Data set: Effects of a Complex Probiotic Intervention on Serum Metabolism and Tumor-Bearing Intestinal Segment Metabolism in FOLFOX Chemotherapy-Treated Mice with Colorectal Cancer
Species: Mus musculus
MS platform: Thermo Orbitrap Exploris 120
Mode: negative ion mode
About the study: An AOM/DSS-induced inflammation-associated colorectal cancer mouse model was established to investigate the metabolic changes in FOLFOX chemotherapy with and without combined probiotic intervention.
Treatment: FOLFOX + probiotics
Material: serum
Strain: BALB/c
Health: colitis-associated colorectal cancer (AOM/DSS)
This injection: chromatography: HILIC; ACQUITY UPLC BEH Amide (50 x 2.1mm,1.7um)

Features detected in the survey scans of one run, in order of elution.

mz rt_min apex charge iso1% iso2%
925.675 1.23 2.1e5 - - -
640.330 1.23 2.1e5 - - -
500.321 1.23 2.0e5 - - -
1012.685 1.23 1.9e5 - - -
834.009 1.23 1.9e5 - - -
786.331 1.23 1.9e5 - - -
329.481 1.23 1.8e5 - - -
330.480 1.23 1.8e5 - - -
841.996 1.23 1.8e5 - - -
150.025 1.23 1.8e5 - - -
198.026 1.23 1.8e5 - - -
979.011 1.23 1.7e5 - - -
162.842 1.23 1.6e5 - - -
328.483 1.23 1.6e5 - - -
924.344 1.23 1.4e5 - - -
961.014 1.23 1.3e5 - - -
108.919 1.23 1.3e5 - - -
398.103 1.23 1.2e5 - - -
371.103 1.23 9.8e4 - - -
140.975 1.24 8.8e5 - - -
208.985 1.24 7.7e5 - - -
142.998 1.24 5.0e5 - - -
694.665 1.24 5.0e5 - - -
148.028 1.24 4.6e5 - - -
693.333 1.24 4.0e5 - - -
303.012 1.24 3.1e5 - - -
834.675 1.24 2.8e5 - - -
926.342 1.24 2.7e5 - - -
198.954 1.24 2.5e5 - - -
782.337 1.24 2.3e5 - - -
800.671 1.24 2.2e5 - - -
208.934 1.24 2.1e5 - - -
462.988 1.24 2.0e5 - - -
928.338 1.24 2.0e5 - - -
1052.345 1.24 1.9e5 - - -
277.013 1.24 1.9e5 - - -
640.996 1.24 1.9e5 - - -
517.988 1.24 1.8e5 - - -
286.924 1.24 1.8e5 - - -
243.027 1.24 1.7e5 - - -
